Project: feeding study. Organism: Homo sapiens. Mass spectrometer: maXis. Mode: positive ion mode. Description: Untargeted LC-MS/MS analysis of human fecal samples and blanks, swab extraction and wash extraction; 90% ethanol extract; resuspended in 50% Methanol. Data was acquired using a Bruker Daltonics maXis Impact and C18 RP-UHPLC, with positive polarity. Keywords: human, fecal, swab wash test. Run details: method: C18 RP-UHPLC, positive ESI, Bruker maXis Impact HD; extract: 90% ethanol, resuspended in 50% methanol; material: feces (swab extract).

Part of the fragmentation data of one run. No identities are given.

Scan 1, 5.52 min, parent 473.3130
Mass|I(rel)
473.3147|100
471.2869|3
470.3077|4
429.2517|4
341.1550|2
267.1138|5
209.0729|6
197.0737|3
193.0811|4
181.0790|4
171.0265|2
157.0149|3
138.0424|3
137.0933|3
137.0558|4
125.0195|3
123.0790|4
123.0389|12
121.0583|3
109.0998|3
98.9819|6
97.0623|3

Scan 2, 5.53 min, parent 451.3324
Mass|I(rel)
359.2504|19
342.2441|32
341.2403|100
324.2328|23
323.2302|81
306.2216|10
305.2207|38
299.1957|9
281.1836|14
279.2040|14
267.1690|8
264.1781|9
263.1734|33
251.1747|10
241.1543|15
223.1440|12
215.1385|10
211.1441|9
197.1270|22
195.1125|8
169.0977|11
147.1138|9

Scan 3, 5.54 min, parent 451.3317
Mass|I(rel)
361.2814|13
359.2499|21
342.2452|26
341.2405|100
324.2320|22
323.2295|86
305.2186|45
281.1857|16
279.2039|15
269.1838|13
263.1734|41
251.1733|12
241.1535|16
223.1440|17
215.1392|22
197.1277|30
171.1127|12
169.0965|13
157.0980|11
155.0816|10
145.0982|11
109.0995|15

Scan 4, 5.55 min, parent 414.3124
Mass|I(rel)
414.3120|61
412.3140|15
411.3119|20
397.3070|10
396.3007|31
378.2969|7
296.2502|6
273.1814|11
272.1794|53
243.2093|13
242.2068|100
236.1584|8
228.1897|15
224.1950|13
149.1297|5
137.0936|11
123.0780|8
119.0835|6
112.0745|17
109.0984|9
101.0595|5
100.0738|8

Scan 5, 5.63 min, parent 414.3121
Mass|I(rel)
414.3159|7
412.3101|2
283.1114|2
272.1811|2
260.1723|2
259.1683|13
258.1646|100
242.2098|4
240.1548|2
222.1441|9
209.0725|4
159.1124|2
158.1109|2
145.0968|2
140.1044|5
123.0784|17
123.0397|5
112.0738|2
109.0636|2
101.0577|4
100.0747|5
95.0840|3

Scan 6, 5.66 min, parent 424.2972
Mass|I(rel)
411.2134|4
373.2655|11
371.2514|3
356.2587|20
355.2557|100
337.2464|5
319.2341|4
273.1778|3
261.1814|3
259.1656|3
254.1972|3
247.1637|3
245.1487|6
227.1750|3
227.1384|4
213.1590|8
199.1431|5
161.1290|3
159.1144|5
147.1144|4
145.0980|4
133.0989|3

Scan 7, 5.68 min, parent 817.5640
Mass|I(rel)
391.2752|3
375.2716|3
374.2688|26
373.2657|77
357.2617|6
356.2587|49
355.7914|1
355.2558|100
338.2484|2
337.2454|8
319.2350|3
313.2093|1
273.1789|1
261.1791|1
259.1636|2
247.1635|2
245.1482|5
241.1898|1
227.1381|1
213.1591|2
159.1132|2

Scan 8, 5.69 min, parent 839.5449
Mass|I(rel)
839.5439|3
450.2815|2
449.2775|5
433.2740|4
432.2711|28
431.2674|100
427.3152|1
375.2721|2
374.2693|6
373.2657|8
357.2624|2
356.2588|8
355.2556|14

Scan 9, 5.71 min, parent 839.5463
Mass|I(rel)
839.5461|3
465.2440|1
450.2810|2
449.2787|5
433.2745|4
432.2714|28
431.2680|100
375.2717|2
374.2697|5
373.2660|8
357.2637|2
356.2592|7
355.2559|13

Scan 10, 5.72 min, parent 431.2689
Mass|I(rel)
431.2686|100
429.2245|7
412.2147|2
411.2136|5
394.2045|1
393.2035|4
357.2621|2
356.2588|5
355.2568|15
255.2039|1
254.1977|1
245.1473|2
227.1733|1
213.1600|1
199.1447|2
185.1298|1
161.1286|1
159.1135|2
157.0993|1
147.1147|2
145.0993|2
119.0838|1

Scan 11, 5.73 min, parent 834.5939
Mass|I(rel)
818.5710|2
817.5665|3
799.5553|1
465.2435|2
449.2791|5
447.2335|1
432.2722|9
431.2692|99
429.2521|1
427.3174|8
426.3137|29
392.2799|2
391.2782|9
375.2732|4
374.2707|26
373.2671|95
357.2639|4
356.2603|28
355.2567|100
337.2466|3
319.2355|2
245.1481|2

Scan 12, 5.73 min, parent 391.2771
Mass|I(rel)
356.2603|21
355.2567|100
337.2441|8
309.2510|6
261.1811|7
247.1648|8
245.1490|8
227.1751|9
215.1750|7
213.1600|36
207.1352|7
199.1456|11
185.1295|8
171.1139|7
161.1299|15
159.1141|21
147.1134|15
145.0987|17
133.0988|15
119.0838|10
107.0838|9
105.0682|10

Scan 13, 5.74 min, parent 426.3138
Mass|I(rel)
411.2128|5
409.3354|3
373.2671|7
357.2613|4
356.2597|27
355.2567|100
337.2466|5
319.2357|5
273.1785|3
261.1793|4
254.2009|3
245.1490|6
227.1751|5
213.1590|8
199.1445|5
185.1287|3
161.1297|3
159.1133|6
147.1127|7
145.0994|5
130.0841|4
84.0796|3

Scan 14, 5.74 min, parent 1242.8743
Mass|I(rel)
840.5522|6
839.5450|23
835.5955|3
834.5917|6
819.5745|9
818.5715|24
817.5673|50
800.5601|4
799.5570|8
449.2781|4
432.2722|12
431.2693|68
428.3196|5
427.3158|25
426.3136|95
392.2834|3
391.2765|17
375.2768|5
374.2700|32
373.2668|100
356.2607|11
355.2561|45

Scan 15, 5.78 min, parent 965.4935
Mass|I(rel)
965.4926|100
853.4158|1
733.2931|1
508.1264|2
507.1256|9
500.7435|1
500.2359|1
491.7325|1
491.2328|1
445.1229|1
441.3675|1
424.3554|1
423.3550|2
331.0942|1
175.1505|1
147.0622|1
137.0563|1
129.0528|2
85.0267|1

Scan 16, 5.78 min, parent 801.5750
Mass|I(rel)
375.2744|1
374.2711|11
373.2682|37
371.2509|1
357.2671|4
356.2610|26
355.2578|100
338.2509|1
337.2474|5
319.2372|2
245.1504|3
213.1600|2
159.1140|1

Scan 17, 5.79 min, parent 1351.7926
Mass|I(rel)
944.5163|7
943.5107|9
798.4581|5
797.4549|13
635.4039|11
618.3973|6
617.3919|12
600.3853|11
599.3846|24
442.3699|34
441.3661|100
424.3589|24
423.3558|71
405.3488|8
309.1123|6
305.0815|7
203.1776|5
177.0369|6
163.0581|6
159.0263|6
147.0645|6
141.0166|5

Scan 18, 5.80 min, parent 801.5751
Mass|I(rel)
391.2765|1
375.2749|1
374.2715|12
373.2679|40
357.2660|5
356.2613|27
355.2578|100
338.2507|2
337.2469|5
319.2383|2
259.1658|1
245.1504|3
213.1615|1

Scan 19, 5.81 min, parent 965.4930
Mass|I(rel)
965.4932|100
561.2913|2
561.2388|2
559.2637|2
557.2921|2
517.2400|2
508.1247|3
507.1228|9
491.2314|1
489.1154|2
445.1202|1
431.2733|1
373.2660|2
355.2575|2
331.0986|1
295.1463|1
269.1345|2
255.1152|2
197.0752|2
181.0806|1
153.0885|1
123.0404|1

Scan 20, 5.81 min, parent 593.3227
Mass|I(rel)
591.3098|1
469.2453|3
468.2420|11
466.2294|2
431.2704|2
358.2754|3
357.2740|5
356.2610|1
355.2587|5
345.1718|2
344.1665|11
343.1607|18
304.1691|10
303.1658|50
302.1540|2
301.1504|8
181.1022|13
180.0993|100
164.0685|2
124.0740|6
123.0408|2
122.0563|1

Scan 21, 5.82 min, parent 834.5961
Mass|I(rel)
818.5758|2
817.5675|3
465.2463|2
449.2817|3
447.2400|3
432.2723|6
431.2705|67
428.3243|2
427.3178|8
426.3136|29
423.2315|2
392.2823|3
391.2780|11
375.2760|3
374.2721|28
373.2679|98
357.2692|9
356.2616|24
355.2577|100
337.2469|3
319.2380|2
123.0397|2

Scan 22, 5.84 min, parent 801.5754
Mass|I(rel)
375.2756|2
374.2715|11
373.2683|38
358.2759|2
357.2712|9
356.2616|27
355.2581|100
338.2523|1
337.2478|5
319.2386|2
245.1499|3
213.1603|2
159.1144|1

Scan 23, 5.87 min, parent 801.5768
Mass|I(rel)
600.3886|11
443.3732|12
442.3694|67
441.3669|36
425.3647|16
424.3593|79
423.3562|51
406.3497|11
374.2699|11
373.2685|43
356.2614|31
355.2585|100
221.1862|12
217.1915|12
204.1810|10
203.1761|18
189.1617|10
177.1614|10
163.1462|10
163.0580|25
159.0268|12
141.0160|39

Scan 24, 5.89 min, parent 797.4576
Mass|I(rel)
599.3844|12
442.3702|27
441.3672|78
424.3606|35
423.3565|100
405.3462|15
383.3264|9
247.2034|12
233.1869|10
221.1868|11
219.1713|10
217.1916|17
215.1772|11
207.1723|9
203.1770|24
189.1616|11
177.1610|9
163.1454|9
163.0579|21
159.0267|16
145.0479|11
141.0165|43

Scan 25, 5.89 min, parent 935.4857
Mass|I(rel)
935.4845|100
933.4740|1
933.4302|1
916.5112|1
689.3347|1
527.2441|1
511.0830|1
479.1196|1
478.1197|5
477.1151|22
423.3599|1
385.1102|1
353.1525|1
343.1619|1
301.0844|2
211.0944|1
209.0760|1
197.0764|1
175.0248|1
137.0542|2
129.0527|1
123.0409|1

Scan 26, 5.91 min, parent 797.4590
Mass|I(rel)
599.3876|14
442.3710|34
441.3683|95
424.3612|41
423.3577|100
405.3450|20
355.2596|15
247.2027|14
233.1880|16
229.1938|12
221.1888|17
217.1928|25
215.1777|14
207.1723|13
203.1778|27
201.1612|14
189.1615|15
177.1625|11
163.1461|13
163.0591|22
159.0264|14
141.0164|45

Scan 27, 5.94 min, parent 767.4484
Mass|I(rel)
599.3881|13
442.3715|29
441.3671|83
424.3616|32
423.3573|100
405.3456|17
247.2020|13
233.1883|11
229.1923|10
221.1874|13
219.1718|11
217.1930|16
215.1777|13
207.1715|10
203.1770|27
201.1617|11
191.1783|9
189.1618|11
177.1619|13
163.1469|11
159.0272|13
141.0165|40

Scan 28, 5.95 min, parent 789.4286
Mass|I(rel)
789.4318|100
787.3688|3
481.3594|5
459.2133|3
415.1897|3
411.1968|3
391.2818|3
385.1824|3
358.2783|8
357.2743|8
332.0612|5
331.0602|36
329.1549|4
313.0474|3
267.1201|3
255.1182|3
197.0764|4
195.0951|2
181.0792|4
137.0557|3
123.0801|3
123.0386|4

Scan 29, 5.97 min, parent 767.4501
Mass|I(rel)
442.3715|40
441.3683|92
424.3630|35
423.3574|100
405.3474|21
383.3271|16
357.2729|26
247.2031|14
221.1879|20
219.1712|15
217.1936|20
215.1761|12
203.1782|28
195.1728|13
189.1613|18
177.1614|14
175.1472|16
163.1471|14
161.1313|13
159.0262|16
149.1325|14
141.0170|47

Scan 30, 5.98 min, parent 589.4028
Mass|I(rel)
440.3548|12
439.3531|38
423.3531|12
422.3477|33
421.3417|100
255.1160|18
245.1886|20
215.1792|13
209.0751|13
207.1716|13
201.1617|27
199.1475|16
197.0749|19
181.0803|16
175.1442|16
163.1459|15
149.1322|12
139.1107|14
137.0562|13
135.1172|15
123.0414|30
95.0847|16

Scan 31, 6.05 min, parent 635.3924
Mass|I(rel)
635.3921|100
633.3347|1
565.3813|1
564.3750|9
563.3710|26
447.2416|2
373.2727|3
356.2672|2
355.2565|3
341.1540|1
329.1549|1
255.1164|2
251.1223|1
237.1050|1
223.0927|1
211.0925|2
209.0779|2
197.0763|2
169.0833|1
137.0592|1
123.0400|2
115.0742|1

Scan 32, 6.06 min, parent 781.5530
Mass|I(rel)
393.2869|1
392.2839|7
391.2804|27
389.2682|2
375.2747|3
374.2739|28
373.2708|91
357.2695|4
356.2637|29
355.2603|100
338.2534|8
337.2499|29
327.2668|1
319.2397|3
259.1672|2
247.1668|3
227.1787|2
213.1609|1
199.1469|1
191.1404|1
173.1301|1
159.1164|2

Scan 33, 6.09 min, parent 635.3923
Mass|I(rel)
635.3926|100
565.3808|2
564.3782|6
563.3715|22
357.2719|1
345.1459|2
329.1548|2
295.1460|1
275.1968|2
255.1184|2
237.1086|2
223.0936|1
221.1129|1
211.0944|2
209.0786|1
195.0979|1
193.0805|1
181.0819|1
169.0840|3
137.0555|3
131.0674|1
123.0397|4

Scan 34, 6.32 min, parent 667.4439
Mass|I(rel)
667.4440|25
372.2148|20
371.2109|92
357.1515|6
354.2030|23
353.1998|100
351.2139|5
351.1802|8
351.1380|5
337.2355|12
329.1589|6
277.1388|5
251.1268|5
241.0792|5
237.1107|6
209.0772|9
197.0793|6
195.1001|5
181.0830|7
163.0717|6
131.0699|8
123.0424|9

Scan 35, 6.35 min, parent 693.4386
Mass|I(rel)
693.4384|100
623.4157|1
622.4164|4
621.4214|13
449.2558|1
403.1933|1
379.1718|1
358.2830|2
357.2778|5
329.1513|1
298.1309|1
255.1155|1
251.0875|1
211.0966|1
209.0788|3
197.1148|1
195.0990|2
193.0853|2
165.0891|1
123.0807|2
123.0419|2
113.0580|1

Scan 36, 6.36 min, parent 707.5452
Mass|I(rel)
705.3712|5
358.2791|11
357.2794|43
313.1261|5
297.2395|16
295.2257|5
280.2354|23
279.2320|100
261.2214|10
243.2104|8
197.0774|6
181.0828|9
175.1476|5
171.1023|6
149.0600|5
147.1175|5
139.1113|6
137.0957|5
137.0569|9
123.1168|5
123.0804|6
123.0412|8

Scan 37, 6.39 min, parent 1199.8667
Mass|I(rel)
808.5729|3
807.5733|4
805.5328|2
434.2970|5
433.2922|21
417.2877|4
416.2859|29
415.2822|100
358.2818|2
357.2788|10

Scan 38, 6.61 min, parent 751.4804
Mass|I(rel)
751.4799|100
680.4642|2
679.4580|9
387.1992|2
351.1755|2
337.1050|4
285.1309|2
271.1174|2
267.1180|2
223.0900|2
211.0936|2
209.0786|4
197.0772|4
193.0828|3
181.0857|3
179.0680|3
137.0565|4
131.0673|3
123.0809|2
123.0418|8
101.0634|2
97.0647|3

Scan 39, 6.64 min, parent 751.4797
Mass|I(rel)
751.4796|100
680.4643|4
679.4587|9
437.1925|2
373.2294|2
271.1118|2
255.1218|1
251.1296|2
237.1111|2
223.0943|2
211.0923|2
209.0761|2
197.0818|2
193.0829|2
181.0840|2
179.0677|2
175.0264|2
137.0579|2
131.0719|2
123.0789|4
123.0408|4
109.0639|1

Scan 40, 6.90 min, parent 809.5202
Mass|I(rel)
809.5219|100
807.4619|2
738.5069|2
737.5004|6
477.2433|2
443.2272|2
365.1939|2
267.1211|2
255.1174|2
209.0778|4
197.0774|3
195.1011|2
193.0821|3
177.0884|2
157.0854|2
157.0148|2
137.0565|2
131.0696|2
123.0802|3
123.0413|4
101.0581|2
97.0655|2

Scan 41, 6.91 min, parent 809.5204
Mass|I(rel)
809.5211|100
807.4044|3
738.5072|3
737.5021|8
403.2072|2
397.1862|2
381.1874|2
369.1876|3
325.1654|2
309.1691|2
283.1110|3
271.1177|2
267.1235|3
209.0761|5
197.0777|5
195.1011|3
181.0827|4
138.0626|2
137.0555|4
131.0709|3
123.0788|3
123.0425|5

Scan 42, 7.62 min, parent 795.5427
Mass|I(rel)
795.5432|100
793.5343|1
415.1934|1
403.1964|1
357.2285|1
341.1573|1
329.1575|1
295.1485|1
271.1183|1
267.1202|1
255.1154|1
237.1082|1
223.0924|1
209.0808|1
197.0770|1
195.0981|1
193.0817|1
181.0834|1
169.0851|1
137.0574|1
123.0801|1
123.0414|1

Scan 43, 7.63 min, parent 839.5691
Mass|I(rel)
839.5686|100
837.4463|1
836.6138|1
459.2188|1
443.2276|1
409.1850|1
403.1922|1
397.1802|1
385.1819|1
341.1526|1
255.1189|1
253.1051|1
237.1109|1
211.0937|1
209.0782|1
197.0786|1
195.0984|1
181.0830|2
137.0582|2
133.0870|1
123.0432|1
113.0605|1

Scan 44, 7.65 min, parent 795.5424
Mass|I(rel)
795.5421|100
793.4277|1
397.1878|1
269.1349|1
265.1037|1
221.1156|1
197.0807|1
181.0816|1
179.0670|1
137.0562|1
123.0408|1

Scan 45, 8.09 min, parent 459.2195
Mass|I(rel)
457.3497|100
329.1564|4
255.1185|11
253.1411|5
237.1142|6
211.0934|5
209.0798|7
205.0429|5
197.0773|12
195.1002|4
183.0609|4
181.0837|7
179.1061|4
179.0676|4
165.0912|6
165.0512|5
163.1140|4
139.0765|5
137.0583|7
123.1188|5
123.0810|6
123.0418|13

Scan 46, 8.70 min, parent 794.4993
Mass|I(rel)
794.4920|100
758.9911|5
758.4761|5
437.2139|5
415.1900|7
403.1934|9
341.1543|6
269.1360|5
267.1203|6
255.1164|7
253.0995|6
237.1054|8
223.0924|8
211.0935|7
209.0777|6
197.0760|11
181.0807|6
177.0878|6
137.0564|9
131.0689|9
123.0795|5
123.0417|11

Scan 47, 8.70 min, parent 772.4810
Mass|I(rel)
772.4816|100
736.4720|7
425.2100|7
367.1693|6
341.1547|9
329.1566|9
267.1201|12
255.1154|11
251.1230|7
237.1085|9
209.0777|12
197.0759|13
195.0983|7
193.0827|8
181.0803|11
179.1024|7
179.0666|7
137.0558|11
131.0696|13
123.0790|13
123.0404|15
115.0737|8

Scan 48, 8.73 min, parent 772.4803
Mass|I(rel)
772.4802|100
769.3740|6
415.1879|9
369.1870|6
341.1562|7
311.1435|6
295.1462|8
271.1125|7
267.1164|8
255.1196|6
251.1222|6
237.1083|7
223.0915|6
209.0768|12
197.0778|12
195.0978|7
181.0804|9
179.0663|7
157.1222|6
137.0567|6
131.0696|8
123.0413|14

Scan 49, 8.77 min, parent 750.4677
Mass|I(rel)
750.4664|100
443.2199|14
415.1874|15
403.1913|15
401.1766|11
387.1956|15
385.1777|13
341.1523|15
329.1546|17
271.1155|13
255.1158|18
223.0927|11
211.0917|13
209.0775|24
197.0783|20
195.0981|13
181.0817|12
179.0676|11
139.0738|11
137.0566|20
123.0789|15
123.0412|26

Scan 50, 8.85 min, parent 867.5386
Mass|I(rel)
867.5394|100
865.5749|7
865.4307|8
831.5306|8
477.2310|8
269.1372|8
265.1030|9
255.1193|14
253.1034|8
237.1070|9
223.0884|9
211.0928|8
209.0758|17
197.0760|10
195.0980|10
193.0826|8
181.0799|9
137.0929|7
137.0565|12
131.0688|22
123.0777|11
123.0409|16

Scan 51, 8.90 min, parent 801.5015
Mass|I(rel)
801.4969|100
766.4957|6
455.2213|6
425.2073|8
397.1797|6
381.1852|7
369.1841|7
295.1482|7
267.1208|6
255.1207|9
251.1251|9
237.1071|11
223.0914|8
211.0894|6
209.0759|7
197.0766|10
195.0978|9
181.0815|10
137.0571|11
131.0696|8
123.0786|10
123.0404|15

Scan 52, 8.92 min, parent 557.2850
Mass|I(rel)
557.2893|29
329.1547|33
323.1414|22
313.1602|24
311.1432|21
309.1656|21
297.1287|18
295.1470|27
267.1173|24
255.1192|55
253.1003|21
237.1072|36
235.1264|26
223.0906|30
209.0755|43
197.0765|42
195.0970|25
183.0610|27
181.0819|78
137.0559|24
123.0792|23
123.0401|100

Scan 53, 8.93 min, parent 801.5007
Mass|I(rel)
801.5004|100
441.2095|15
411.1943|15
399.1912|12
329.1526|12
295.1480|12
267.1148|24
255.1180|18
253.1018|18
251.1224|12
237.1068|20
223.0919|16
209.0761|17
197.0763|31
195.0971|22
193.0801|12
181.0835|17
137.0555|23
131.0702|17
123.0784|14
123.0403|34
97.0635|14

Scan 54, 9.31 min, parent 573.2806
Mass|I(rel)
571.4171|28
571.2518|20
329.1527|56
313.1589|33
311.1425|42
295.1446|23
267.1167|24
255.1165|38
253.1349|21
237.1054|33
235.1263|20
223.0891|31
211.0895|28
209.0746|37
197.0745|62
195.0961|64
193.0808|23
181.0799|59
139.0722|26
137.0558|46
123.0398|100
97.0631|21

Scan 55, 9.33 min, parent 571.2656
Mass|I(rel)
329.1515|62
325.1577|49
313.1577|30
311.1432|35
295.1478|26
283.1102|28
267.1162|38
255.1169|51
251.1200|38
251.0867|25
237.1072|61
209.0749|59
197.0772|39
195.0966|35
193.0814|29
183.0596|26
181.0808|69
179.0657|26
177.0871|30
137.0552|33
123.0787|37
123.0400|100

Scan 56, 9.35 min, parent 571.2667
Mass|I(rel)
329.1528|53
313.1606|33
311.1430|48
295.1468|36
271.1147|25
267.1145|38
255.1170|39
253.1036|26
251.1206|26
239.1213|27
237.1062|36
223.0912|31
209.0755|60
197.0765|52
195.0969|39
193.0795|36
183.0593|27
181.0814|65
137.0558|33
123.0781|38
123.0400|100
121.0614|29

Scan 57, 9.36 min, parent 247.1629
Mass|I(rel)
245.0947|8
165.1111|19
148.0847|20
145.0972|7
127.0765|7
125.0901|8
124.0860|100
123.0785|11
119.0828|5
111.0401|7
109.0662|9
107.0836|8
102.0892|5

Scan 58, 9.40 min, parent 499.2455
Mass|I(rel)
497.2640|23
309.1642|23
295.1474|21
255.1175|44
251.1234|32
251.0869|22
237.1073|57
235.1294|34
223.0903|27
209.0745|42
197.0771|38
195.0970|34
193.0810|35
181.0819|63
179.1023|29
179.0639|38
177.0880|42
139.0715|31
137.0567|48
123.0808|47
123.0398|100
121.0616|22

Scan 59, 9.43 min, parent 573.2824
Mass|I(rel)
573.2875|34
571.3044|30
329.1531|59
313.1581|28
311.1425|25
295.1474|22
269.1344|23
267.1188|22
255.1169|54
239.1218|22
237.1059|48
223.0928|22
211.0932|22
209.0758|44
197.0763|55
195.0969|52
193.0827|33
183.0605|41
181.0816|57
137.0553|51
123.0792|26
123.0405|100

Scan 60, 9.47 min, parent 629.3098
Mass|I(rel)
627.2976|29
341.1566|35
329.1544|100
327.1363|29
325.1591|44
323.1423|34
311.1427|34
309.1269|29
295.1463|30
267.1173|32
255.1178|52
251.1226|30
237.1076|48
209.0765|43
197.0770|57
195.0964|28
193.0806|37
181.0805|45
179.0663|32
177.0854|28
137.0562|54
123.0401|69

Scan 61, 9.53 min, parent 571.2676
Mass|I(rel)
569.2861|34
329.1529|47
327.1382|30
325.1591|44
313.1589|28
311.1412|30
295.1495|33
267.1170|40
255.1196|29
237.1065|42
221.1106|25
209.0774|42
197.0746|52
195.0973|57
193.0810|28
183.0613|28
181.0818|52
179.0633|24
163.0716|25
137.0567|40
123.0794|24
123.0406|100

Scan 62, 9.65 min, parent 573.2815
Mass|I(rel)
571.4641|76
571.3007|30
329.1531|68
313.1573|22
311.1412|48
295.1477|24
267.1156|31
255.1174|49
253.0991|26
237.1065|53
223.0928|23
211.0913|24
209.0754|55
197.0777|48
195.0981|36
183.0607|24
181.0804|67
139.0743|32
137.0571|33
123.0795|27
123.0401|100
97.0639|25

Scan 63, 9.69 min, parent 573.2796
Mass|I(rel)
573.2748|22
571.4608|75
571.2997|31
571.2648|23
329.1530|76
313.1579|25
311.1426|23
267.1159|30
255.1191|49
253.1393|23
253.1017|37
251.1220|25
237.1065|31
209.0756|33
197.0759|38
195.0963|49
193.0800|28
183.0601|39
181.0818|52
179.0647|28
137.0545|41
123.0405|100
